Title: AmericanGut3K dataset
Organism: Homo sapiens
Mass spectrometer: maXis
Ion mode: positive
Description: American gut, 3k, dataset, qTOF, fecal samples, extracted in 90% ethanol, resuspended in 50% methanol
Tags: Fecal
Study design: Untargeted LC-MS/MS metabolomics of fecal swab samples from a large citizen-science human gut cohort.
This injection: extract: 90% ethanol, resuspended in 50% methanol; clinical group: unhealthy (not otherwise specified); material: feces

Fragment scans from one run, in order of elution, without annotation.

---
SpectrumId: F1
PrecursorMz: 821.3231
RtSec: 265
peaks:
  821.3231: 999
  119.0865: 126
  818.3409: 112
  819.4200: 110
  429.1147: 98
  764.3027: 96
  817.3375: 91
  175.1499: 89
  681.2481: 89
  699.3233: 86
  759.0775: 84
  602.1967: 79
  198.1093: 77
  282.1384: 77
  785.4426: 77
  817.8677: 77
  169.0997: 75
  811.4420: 75
  812.1263: 75
  430.1220: 72
  625.4181: 72
  818.3788: 70

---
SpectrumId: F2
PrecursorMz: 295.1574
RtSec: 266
peaks:
  235.1319: 999
  236.1368: 171
  93.0688: 146
  251.1726: 118
  84.0800: 115
  222.0552: 115
  91.0556: 109
  259.1620: 109
  95.0839: 102
  236.0966: 102
  184.1168: 99
  195.1048: 93
  81.0686: 90
  132.9807: 87
  291.1024: 87
  179.1066: 84
  234.2006: 84
  277.2234: 78
  216.1836: 65
  270.9862: 65
  173.1283: 62
  80.9450: 59

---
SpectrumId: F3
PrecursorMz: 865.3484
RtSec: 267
peaks:
  865.3500: 999
  385.1045: 163
  861.4064: 122
  79.0537: 112
  863.4407: 96
  507.0269: 85
  430.1226: 81
  302.1574: 79
  529.2947: 79
  845.3936: 79
  429.1269: 77
  700.6212: 77
  783.3437: 77
  446.0984: 75
  563.3016: 75
  294.1606: 69
  133.0887: 67
  149.1350: 67
  373.1870: 67
  87.0397: 65
  282.1055: 65
  386.0989: 65

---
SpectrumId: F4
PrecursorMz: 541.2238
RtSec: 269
peaks:
  541.2231: 999
  215.1343: 238
  539.2322: 231
  222.1273: 205
  144.0786: 191
  219.1367: 181
  133.0898: 174
  177.1141: 164
  441.2382: 161
  89.0609: 151
  495.6989: 148
  419.1983: 134
  518.1948: 134
  539.1284: 131
  161.1228: 127
  285.1733: 121
  302.1513: 121
  149.1348: 114
  81.0681: 111
  115.0784: 111
  265.1660: 111
  507.1797: 107

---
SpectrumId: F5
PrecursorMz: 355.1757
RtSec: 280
peaks:
  355.1749: 999
  295.1555: 147
  199.0360: 138
  237.1503: 116
  171.1468: 113
  137.0967: 101
  108.9265: 98
  135.0249: 95
  111.0728: 86
  145.1046: 86
  245.0853: 83
  109.0638: 80
  151.1082: 80
  148.1184: 77
  249.0524: 77
  165.1261: 74
  175.0945: 74
  293.2062: 74
  159.1208: 67
  172.1176: 67
  177.1314: 67
  107.0467: 58

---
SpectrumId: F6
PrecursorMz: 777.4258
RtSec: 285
peaks:
  777.4284: 999
  215.1282: 333
  773.4638: 257
  243.1551: 225
  216.1284: 197
  177.1117: 102
  557.3214: 100
  327.2158: 97
  304.1551: 92
  305.2055: 92
  713.2225: 92
  211.1364: 89
  465.2164: 89
  773.9808: 89
  317.1192: 87
  682.4327: 87
  774.1345: 87
  191.1920: 84
  210.1166: 84
  352.2169: 84
  477.2995: 84
  730.6803: 84

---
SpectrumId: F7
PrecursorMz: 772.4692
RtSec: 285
peaks:
  215.1308: 999
  772.4749: 624
  133.1001: 208
  81.0713: 160
  739.2920: 156
  177.1131: 137
  483.2269: 134
  769.3033: 130
  152.0607: 126
  155.0980: 126
  254.1433: 126
  770.3275: 126
  393.1819: 123
  633.2437: 123
  770.3675: 123
  268.9998: 119
  742.3950: 119
  173.0962: 115
  197.1151: 115
  395.1696: 115
  475.2829: 115
  658.8418: 115

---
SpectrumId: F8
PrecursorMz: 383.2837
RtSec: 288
peaks:
  171.1385: 999
  172.1424: 147
  365.2560: 72
  366.2619: 27
  147.1177: 22
  381.1899: 21

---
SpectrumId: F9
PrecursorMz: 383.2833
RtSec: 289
peaks:
  171.1387: 999
  365.2547: 153
  172.1421: 90

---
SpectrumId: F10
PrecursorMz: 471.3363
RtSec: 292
peaks:
  171.1384: 999
  453.3065: 140
  172.1415: 111
  471.3366: 35
  454.3121: 34
  89.0599: 32
  133.0852: 31

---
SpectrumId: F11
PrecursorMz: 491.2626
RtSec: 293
peaks:
  489.2668: 999
  491.2633: 508
  171.1380: 52
  395.2401: 39
  473.2861: 37
  191.0832: 28
  413.6525: 24
  174.1007: 24
  111.0095: 23
  235.1662: 23
  213.1432: 22
  445.2561: 20

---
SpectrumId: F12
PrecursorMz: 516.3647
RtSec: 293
peaks:
  171.1383: 999
  514.3593: 198
  497.3324: 161
  172.1422: 103
  133.0865: 42
  498.3360: 42
  89.0595: 38

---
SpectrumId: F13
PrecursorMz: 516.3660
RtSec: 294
peaks:
  171.1384: 999
  514.3588: 205
  497.3330: 162
  172.1419: 104
  133.0864: 44
  498.3377: 40
  89.0598: 31

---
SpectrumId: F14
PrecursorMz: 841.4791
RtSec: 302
peaks:
  841.4764: 999
  171.1385: 90
  133.0867: 85
  837.5190: 79
  781.3326: 77
  783.3332: 60
  782.3379: 58
  215.1244: 57
  481.2254: 53
  177.1115: 50
  75.0548: 42
  601.2819: 42
  151.1507: 41
  103.0413: 40
  229.2207: 40
  285.1189: 40
  369.1339: 40
  722.3021: 40
  733.7167: 39
  765.4550: 39
  838.5478: 39
  365.1751: 38

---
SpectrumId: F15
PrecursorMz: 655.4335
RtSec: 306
peaks:
  371.2567: 999
  389.2709: 335
  372.2647: 224
  655.4298: 204
  325.2570: 200
  653.2776: 189
  390.2733: 157
  353.2436: 130
  343.1362: 120
  98.9845: 112
  357.1429: 101
  307.2448: 98
  326.2623: 87
  241.1809: 83
  267.1712: 80
  185.1368: 66
  287.1780: 66
  89.0623: 65
  281.1937: 64
  145.1027: 62
  243.1387: 62
  335.2330: 54

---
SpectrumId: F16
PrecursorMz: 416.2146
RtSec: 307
peaks:
  119.0858: 999
  135.0798: 132
  120.0895: 112
  107.0848: 44
  111.0445: 31
  91.0536: 25
  129.0545: 24
  136.0826: 24

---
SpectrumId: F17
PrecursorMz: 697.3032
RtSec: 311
peaks:
  697.3096: 999
  637.2906: 325
  577.2647: 291
  695.4289: 172
  255.1721: 151
  517.2485: 145
  638.3016: 126
  369.1435: 119
  129.0664: 115
  693.4530: 109
  411.1919: 105
  251.8220: 98
  253.2160: 90
  467.1339: 88
  171.1160: 86
  124.0835: 84
  383.2167: 84
  497.2364: 80
  519.8215: 77
  323.8473: 75
  133.0894: 73
  177.1640: 71

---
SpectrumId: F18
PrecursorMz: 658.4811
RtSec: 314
peaks:
  175.1334: 999
  117.0915: 960
  233.1735: 393
  343.1329: 175
  655.3384: 162
  291.2177: 154
  241.1811: 146
  185.1512: 144
  231.1609: 134
  115.0732: 126
  367.2751: 118
  187.1051: 103
  118.0958: 98
  133.0988: 95
  348.4073: 95
  339.0267: 92
  99.0858: 90
  347.1920: 90
  656.3384: 90
  147.1187: 87
  325.1943: 87
  344.7029: 87

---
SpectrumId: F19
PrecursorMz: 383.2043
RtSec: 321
peaks:
  383.2043: 999
  358.3635: 122
  81.0705: 99
  84.0780: 96
  194.1179: 84
  203.1446: 84
  330.9154: 84
  324.1935: 79
  146.0669: 73
  207.1715: 73
  185.1218: 67
  368.3430: 64
  109.1027: 61
  139.1118: 58
  299.1106: 58
  366.2636: 58
  367.3393: 58
  224.1763: 55

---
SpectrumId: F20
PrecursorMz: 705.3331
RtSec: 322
peaks:
  225.1661: 999
  285.1851: 624
  284.2105: 388
  286.1870: 372
  645.2969: 338
  183.1178: 297
  159.1142: 292
  283.2068: 287
  405.2250: 273
  646.3067: 260
  169.0996: 241
  643.3334: 220
  131.0871: 217
  119.0844: 206
  702.4421: 201
  145.1018: 174
  265.1973: 174
  583.3152: 174
  129.0682: 163
  155.0872: 161
  463.2677: 158
  702.3990: 150

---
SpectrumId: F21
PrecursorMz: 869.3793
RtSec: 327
peaks:
  869.3876: 999
  809.3627: 378
  179.0838: 184
  689.3315: 136
  213.7947: 133
  810.3763: 121
  812.3434: 116
  128.1082: 108
  867.5036: 103
  323.2634: 101
  866.8433: 101
  177.1129: 98
  307.2039: 96
  569.2700: 96
  109.0691: 88
  357.1330: 88
  543.1430: 88
  159.1157: 86
  329.1891: 86
  224.1543: 83
  525.2920: 83
  362.7469: 81

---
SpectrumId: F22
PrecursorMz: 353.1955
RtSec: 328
peaks:
  353.1959: 999
  293.1793: 109
  351.2116: 98
  143.0588: 52
  109.1028: 48
  313.1865: 46
  151.1343: 40
  291.1978: 37
  193.1614: 35
  350.0160: 35
  175.1454: 34
  331.1964: 34
  107.0887: 33
  152.1516: 33
  169.1623: 33
  132.9576: 32
  133.1053: 32
  337.2351: 32
  85.0533: 30
  145.0648: 30
  165.1250: 29
  295.0120: 29

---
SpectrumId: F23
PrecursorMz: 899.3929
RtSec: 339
peaks:
  899.3932: 999
  897.4069: 421
  839.3644: 224
  779.3470: 181
  840.3716: 132
  837.3903: 88
  171.1141: 81
  599.2842: 79
  337.2186: 75
  825.5551: 71
  185.1333: 64
  778.3652: 64
  774.6904: 61
  820.5987: 57
  479.2724: 55
  557.2604: 55
  819.4123: 55
  398.2328: 53
  119.0873: 51
  538.2840: 51
  897.5040: 51
  277.2138: 50

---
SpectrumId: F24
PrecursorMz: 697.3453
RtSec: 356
peaks:
  695.3563: 999
  697.3445: 754
  635.3434: 224
  637.3188: 224
  101.0613: 162
  577.2998: 123
  133.0882: 101
  455.2778: 98
  457.2496: 95
  515.3040: 92
  575.3310: 82
  517.2719: 79
  638.3266: 79
  89.0595: 77
  355.2290: 73
  397.2406: 73
  213.1651: 67
  636.3445: 67
  694.3500: 67
  185.1308: 63
  227.2015: 54
  578.3038: 53

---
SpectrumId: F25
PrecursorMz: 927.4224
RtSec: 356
peaks:
  927.4184: 999
  925.4368: 980
  866.4135: 216
  865.4139: 185
  867.4157: 157
  365.2519: 133
  485.2933: 113
  687.3267: 95
  923.5372: 91
  627.2985: 89
  924.5451: 85
  133.0867: 80
  806.4078: 72
  567.2906: 69
  87.0432: 68
  131.0875: 68
  826.5532: 68
  625.3417: 67
  149.1371: 66
  747.3620: 66
  923.4780: 66
  237.1637: 63

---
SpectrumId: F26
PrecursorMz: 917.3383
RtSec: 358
peaks:
  577.1345: 999
  578.1425: 278
  149.0232: 175
  193.0504: 123
  737.3750: 50
  437.2617: 45
  225.1608: 44
  579.1330: 41
  377.2509: 39
  187.1526: 39
  424.2916: 38
  913.4512: 38
  843.4456: 37
  173.1401: 36
  363.2635: 36
  857.4142: 36
  342.0677: 35
  385.1027: 35
  229.1617: 35
  485.2869: 34
  329.1757: 33
  914.5983: 32

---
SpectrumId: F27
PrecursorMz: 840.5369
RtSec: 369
peaks:
  840.5378: 999
  837.5020: 77
  838.0052: 73
  838.5027: 43
  227.2018: 39
  133.0856: 25
  839.0048: 23
  639.3563: 21
  228.2043: 20
  836.5843: 19
  89.0596: 15

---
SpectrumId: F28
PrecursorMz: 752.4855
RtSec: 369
peaks:
  752.4853: 999
  749.4495: 64
  749.9525: 57
  133.0863: 48
  551.3040: 35
  89.0600: 30
  177.1129: 25
  750.4518: 25
  227.2001: 21
  221.1383: 17

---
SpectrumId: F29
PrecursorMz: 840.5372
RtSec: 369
peaks:
  840.5382: 999
  227.2017: 35
  837.5046: 33
  228.2040: 25
  836.5852: 24
  639.3557: 23
  838.0015: 19
  133.0858: 17
  838.5045: 16
  89.0595: 14

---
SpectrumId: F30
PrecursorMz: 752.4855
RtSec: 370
peaks:
  752.4855: 999
  551.3038: 30
  133.0858: 26
  227.2024: 25
  89.0600: 19
  177.1120: 18
  228.2052: 16
  749.4521: 16
  749.9508: 13
